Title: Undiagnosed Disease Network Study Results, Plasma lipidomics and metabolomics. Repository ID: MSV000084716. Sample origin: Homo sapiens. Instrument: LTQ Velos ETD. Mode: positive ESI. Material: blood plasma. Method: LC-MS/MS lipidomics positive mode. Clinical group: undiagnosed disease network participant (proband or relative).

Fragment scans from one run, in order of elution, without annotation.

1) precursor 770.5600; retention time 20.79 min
m/z                 relative abundance
=======================================
95.0853             50
119.0854            44
184.0731            999
203.1790            48
341.3044            178
342.3079            254
343.3108            136
628.5352            63
629.5404            548

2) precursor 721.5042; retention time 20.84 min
m/z                 relative abundance
=======================================
184.0730            999
185.0769            223
186.0773            109
280.2986            69
281.3035            41
551.3284            71
607.3890            45

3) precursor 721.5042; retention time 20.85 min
m/z                 relative abundance
=======================================
184.1514            999
185.1873            205
186.1293            67
280.2821            170
575.7147            59
596.5788            61
597.6703            159
663.6196            51

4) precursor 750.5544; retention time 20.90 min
m/z                 relative abundance
=======================================
184.0112            999
185.0092            206
361.3301            49
364.2546            140
387.3617            51
390.2850            253
392.2675            57
625.5359            501
626.5823            379
663.4888            52
706.5779            51
707.5321            87
732.7151            55

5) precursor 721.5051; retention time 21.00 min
m/z                 relative abundance
=======================================
184.0731            999
185.0766            226
186.0774            114

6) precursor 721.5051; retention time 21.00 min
m/z                 relative abundance
=======================================
183.9900            999
184.9725            217
185.9979            124

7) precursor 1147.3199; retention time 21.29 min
m/z                 relative abundance
=======================================
355.1063            203
356.0284            284
429.1619            758
430.2134            181
503.1857            184
504.1802            206
519.3223            230
543.1747            175
577.4849            167
734.7368            199
816.4965            210
1049.0135           183
1087.7319           406
1096.5337           360
1110.5985           296
1111.5247           388
1112.3344           999
1138.9838           254

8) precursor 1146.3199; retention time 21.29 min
m/z                 relative abundance
=======================================
281.1685            175
355.0496            416
429.0857            613
503.1613            498
526.3221            309
665.4867            123
722.0106            145
724.7740            134
740.2233            156
784.7039            133
820.7304            344
835.8410            151
850.4750            118
862.6106            219
1094.9390           134
1110.4971           563
1111.4374           999
1115.3704           137

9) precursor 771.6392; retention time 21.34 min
m/z                 relative abundance
=======================================
184.0364            999
630.6202            98
711.6047            106
712.5991            46
753.6830            120

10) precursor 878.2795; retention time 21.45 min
m/z                 relative abundance
=======================================
96.0805             49
104.1067            121
166.0625            120
184.0732            600
220.0731            79
237.0791            537
279.1464            999
280.1498            114

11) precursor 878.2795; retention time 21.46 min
m/z                 relative abundance
=======================================
236.9884            219
279.0620            568
280.0557            43
607.1288            64
829.1204            999

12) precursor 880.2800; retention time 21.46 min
m/z                 relative abundance
=======================================
163.0602            43
184.0732            119
237.0792            999
238.0798            258
239.0759            213
279.1465            125
280.1500            72
311.0981            52

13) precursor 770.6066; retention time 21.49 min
m/z                 relative abundance
=======================================
183.9996            999
502.3361            112
629.5803            964

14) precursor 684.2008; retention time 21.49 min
m/z                 relative abundance
=======================================
147.0654            62
149.0448            333
207.0323            70
221.0842            470
223.0636            71
225.0428            331
239.0948            171
266.9987            74
281.0510            181
285.0094            209
299.0615            155
341.0173            999
355.0698            742
359.0282            911
400.9843            166
418.9948            68
429.0880            450
475.0031            82

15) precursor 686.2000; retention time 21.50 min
m/z                 relative abundance
=======================================
149.0447            700
221.0841            725
222.0845            233
225.0430            561
239.0948            297
281.0509            230
285.0092            328
341.0172            999
342.0175            574
343.0151            999
355.0696            668
356.0701            362
357.0671            696
359.0282            985
360.0284            610
361.0258            971
402.9818            236
431.0864            443

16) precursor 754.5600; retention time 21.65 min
m/z                 relative abundance
=======================================
361.3642            222
362.3630            246
392.4064            999
393.3629            958
394.3589            133
735.6616            346
736.6514            97

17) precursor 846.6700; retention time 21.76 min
m/z                 relative abundance
=======================================
184.0281            187
661.7715            109
787.7904            125
788.7083            999

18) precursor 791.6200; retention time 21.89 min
m/z                 relative abundance
=======================================
124.9996            41
184.0732            999
185.0767            331
186.0774            231

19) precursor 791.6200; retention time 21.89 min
m/z                 relative abundance
=======================================
184.0475            999
185.0365            376
186.0510            231
667.7557            53

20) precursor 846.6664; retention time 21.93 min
m/z                 relative abundance
=======================================
146.9815            171
184.0732            999
641.5845            76
661.6131            59
663.5712            119
787.5558            172

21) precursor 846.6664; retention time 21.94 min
m/z                 relative abundance
=======================================
184.0761            77
661.6259            547
787.6373            779
788.6644            999
816.2656            61

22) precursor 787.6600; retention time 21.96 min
m/z                 relative abundance
=======================================
184.0005            999
185.0092            270
186.0015            89
769.6245            176

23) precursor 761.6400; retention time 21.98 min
m/z                 relative abundance
=======================================
184.0357            999
185.0027            164
742.6864            109
743.7009            43
761.6464            61

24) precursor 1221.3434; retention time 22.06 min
m/z                 relative abundance
=======================================
326.9221            102
341.0926            106
355.1068            176
356.0741            66
357.1148            69
429.1628            157
503.1945            78
504.0765            132
817.6811            999
829.4098            164
830.8024            575
879.6269            95
909.3432            230
922.2585            94
973.6688            70
1163.0746           72
1187.3136           585
1193.6146           96

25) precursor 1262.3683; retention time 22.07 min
m/z                 relative abundance
=======================================
556.4879            381
808.6688            386
833.7684            398
834.8057            519
844.8503            628
857.3201            627
918.1986            699
1004.4478           374
1087.1732           363
1173.1058           441
1175.2219           999
1176.8341           392
1187.7018           418
1217.1471           645
1224.8292           932
1244.9171           500
1245.9694           484
1246.7887           399

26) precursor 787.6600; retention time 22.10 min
m/z                 relative abundance
=======================================
183.9874            999
184.9705            261
185.9717            86
769.6145            195

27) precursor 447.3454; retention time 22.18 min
m/z                 relative abundance
=======================================
85.0724             358
86.0963             134
99.0576             290
100.0509            77
141.0536            999
142.0670            465
148.9489            92
289.1209            721
290.1461            912
307.1940            205
308.2170            287

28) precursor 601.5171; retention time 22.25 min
m/z                 relative abundance
=======================================
149.0687            72
245.1975            183
247.1880            91
263.1911            337
265.1908            296
319.2335            374
321.2444            73
335.2422            90
337.2599            150
339.2700            367
433.3694            69
489.3948            79
503.4243            104
509.4725            361
527.4783            878
545.4799            999
583.5211            264
601.5139            641

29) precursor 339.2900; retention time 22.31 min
m/z                 relative abundance
=======================================
81.0635             170
83.1054             108
95.0533             261
97.0617             128
109.0262            192
111.0677            113
120.9992            232
123.0813            112
135.0306            263
137.0748            70
149.0751            217
151.1119            83
163.1061            144
177.1497            86
247.2689            539
264.2687            67
265.2936            999
321.2993            216

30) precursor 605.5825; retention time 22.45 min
m/z                 relative abundance
=======================================
299.2956            824
300.2636            46
345.4226            43
346.3741            697
569.6773            56
570.6198            860
588.5883            999

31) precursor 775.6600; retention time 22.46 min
m/z                 relative abundance
=======================================
184.0301            999
185.0019            318
186.0104            111
757.7174            221

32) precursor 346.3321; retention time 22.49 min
m/z                 relative abundance
=======================================
81.0777             408
95.0656             344
96.0894             251
97.0629             363
98.0735             256
109.1358            199
111.1024            232
112.1523            182
113.0906            185
121.0772            901
123.0891            183
135.1370            999
136.1453            198
149.1261            626
158.1574            369
163.1517            265
290.2997            220
328.3980            249

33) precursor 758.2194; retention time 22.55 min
m/z                 relative abundance
=======================================
147.0658            137
149.0450            756
167.0555            125
184.0735            344
221.0845            527
225.0431            364
239.0951            195
281.0512            999
282.0515            82
285.0097            176
299.0619            875
326.9660            116
341.0179            701
344.9766            224
355.0703            467
359.0286            659
415.0369            582
429.0886            141

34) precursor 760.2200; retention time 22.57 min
m/z                 relative abundance
=======================================
149.0448            583
184.0733            999
221.0842            328
225.0430            238
281.0509            583
282.0513            260
283.0482            182
299.0616            516
300.0619            243
301.0587            183
341.0175            352
342.0177            211
355.0698            241
359.0284            307
360.0291            190
415.0363            233
416.0368            202
417.0350            227

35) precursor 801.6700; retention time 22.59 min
m/z                 relative abundance
=======================================
184.0242            999
185.0581            250
186.0577            77
783.7557            194

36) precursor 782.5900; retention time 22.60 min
m/z                 relative abundance
=======================================
184.0731            999
185.0766            83
389.3046            178
390.3080            343
391.3110            238
392.2918            41
393.2950            59

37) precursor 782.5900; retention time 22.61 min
m/z                 relative abundance
=======================================
184.0014            169
389.3237            201
390.3094            379
391.3144            284
392.3020            702
393.2842            999
394.2783            537
599.6415            63
641.6084            265
722.6544            52
723.5928            213
764.6223            334

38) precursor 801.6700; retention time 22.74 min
m/z                 relative abundance
=======================================
183.9687            999
184.9456            225
185.9426            67
783.6814            160

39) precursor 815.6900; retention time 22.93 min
m/z                 relative abundance
=======================================
184.0598            999
185.0667            251
186.0687            88
796.7969            41
797.7788            226

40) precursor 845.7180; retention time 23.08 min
m/z                 relative abundance
=======================================
184.0392            771
268.1734            346
269.2409            162
461.5445            181
607.5436            569
660.7234            223
662.7012            411
676.1230            160
683.8048            264
785.8275            220
786.7339            535
787.7512            292
788.6426            470
789.4149            979
809.7946            262
815.5532            188
816.4639            746
827.8793            999

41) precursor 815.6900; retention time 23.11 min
m/z                 relative abundance
=======================================
184.0211            999
184.9901            289
185.9934            94
797.7108            258

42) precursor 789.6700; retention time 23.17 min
m/z                 relative abundance
=======================================
184.0094            999
184.9974            277
185.9833            94
771.6785            234

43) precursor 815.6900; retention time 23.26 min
m/z                 relative abundance
=======================================
183.9942            999
184.9810            207
186.0082            74
797.6732            209

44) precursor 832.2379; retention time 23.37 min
m/z                 relative abundance
=======================================
147.0656            54
149.0447            337
167.0554            57
184.0732            75
221.0842            432
225.0428            191
239.0949            165
266.9986            83
281.0509            421
285.0093            227
299.0615            389
341.0174            227
344.9762            80
355.0698            999
359.0281            223
400.9841            116
415.0364            247
429.0880            69

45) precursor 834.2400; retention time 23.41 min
m/z                 relative abundance
=======================================
149.0446            103
184.0730            999
221.0840            128
225.0428            62
239.0951            47
281.0507            106
285.0096            59
299.0609            84
301.0590            41
341.0165            52
355.0692            187
356.0701            114
357.0665            139
359.0272            44
417.0346            40

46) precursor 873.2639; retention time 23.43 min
m/z                 relative abundance
=======================================
309.2670            85
575.6365            42
690.7068            46
788.5899            79
796.8920            54
812.6965            121
813.6741            999
814.6581            414
843.3476            60
854.7664            123
855.7148            138
856.7678            56

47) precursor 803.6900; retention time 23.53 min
m/z                 relative abundance
=======================================
184.0575            999
185.0462            287
186.0667            88
785.8015            194

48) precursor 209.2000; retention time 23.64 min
m/z                 relative abundance
=======================================
94.9794             64
100.1088            201
110.1260            79
124.0218            160
135.0964            87
139.0696            189
145.1864            60
149.0698            864
152.1329            168
153.1545            198
163.1173            69
165.1960            90
167.0362            573
177.1042            53
181.1987            79
182.1434            626
191.0674            999
192.1263            258

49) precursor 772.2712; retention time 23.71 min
m/z                 relative abundance
=======================================
147.0656            90
149.0448            517
167.0554            80
207.0323            146
209.0115            42
221.0843            999
225.0429            684
239.0949            378
281.0510            384
295.1029            230
299.0616            329
355.0699            116
369.1215            79

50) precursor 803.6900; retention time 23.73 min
m/z                 relative abundance
=======================================
183.9740            999
185.0086            199
186.0191            64
785.7557            153

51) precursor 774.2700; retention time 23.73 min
m/z                 relative abundance
=======================================
147.0652            110
149.0447            627
184.0732            177
207.0324            123
221.0841            999
222.0849            244
223.0807            250
225.0428            723
226.0430            167
227.0391            173
239.0945            375
281.0508            278
282.0524            112
283.0482            161
295.1023            156
299.0612            267
300.0612            108
301.0585            146

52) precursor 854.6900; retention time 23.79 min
m/z                 relative abundance
=======================================
184.0151            999
185.0142            58
794.7377            41
795.6735            119

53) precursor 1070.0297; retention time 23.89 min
m/z                 relative abundance
=======================================
346.3134            89
465.4620            871
466.5052            728
467.4478            304
626.6008            123
627.5417            291
723.7672            236
724.5056            973
725.5473            999
748.5578            103
803.4753            140
953.8440            87
972.1068            139
1008.2430           86
1010.7664           195
1013.7627           162
1051.8562           189
1052.6111           122

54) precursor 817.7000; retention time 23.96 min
m/z                 relative abundance
=======================================
184.0749            999
184.9838            242
185.9998            61
798.7657            158
799.7730            137

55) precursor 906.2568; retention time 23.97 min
m/z                 relative abundance
=======================================
149.0448            430
184.0733            733
185.0769            89
207.0325            79
221.0843            668
225.0429            395
239.0949            245
266.9988            98
281.0509            461
285.0095            310
299.0616            404
341.0174            700
344.9765            77
355.0699            999
359.0283            675
400.9844            185
415.0365            200
429.0880            320

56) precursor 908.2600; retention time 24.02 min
m/z                 relative abundance
=======================================
149.0448            778
184.0733            880
221.0842            931
225.0429            514
239.0948            360
279.1468            452
281.0509            563
285.0096            323
299.0616            536
341.0171            791
342.0180            374
343.0157            380
355.0698            999
356.0701            531
357.0671            560
359.0282            735
360.0285            349
361.0262            393

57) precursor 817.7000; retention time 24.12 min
m/z                 relative abundance
=======================================
184.0385            999
185.0344            292
186.0532            96
799.8137            275

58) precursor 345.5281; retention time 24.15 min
m/z                 relative abundance
=======================================
97.0064             116
111.0867            109
197.1290            77
241.1757            77
257.2151            70
271.1508            130
273.2063            87
285.1553            112
286.1456            109
287.1210            307
299.2069            128
300.1547            128
301.0973            83
302.0671            170
309.3624            110
327.1775            999
328.2385            735
329.1323            71

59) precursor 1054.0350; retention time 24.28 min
m/z                 relative abundance
=======================================
344.6549            68
465.5704            156
466.5326            111
611.5972            277
655.5189            117
707.5999            86
708.5555            347
709.5287            999
710.6070            47
965.9374            68
997.8445            96
1035.8882           182
1036.7727           181

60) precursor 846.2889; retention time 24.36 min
m/z                 relative abundance
=======================================
147.0656            88
149.0448            463
167.0553            79
184.0734            89
207.0323            137
209.0118            40
221.0843            999
225.0429            661
239.0949            379
281.0509            352
295.1028            258
299.0616            312
355.0698            118
369.1214            81
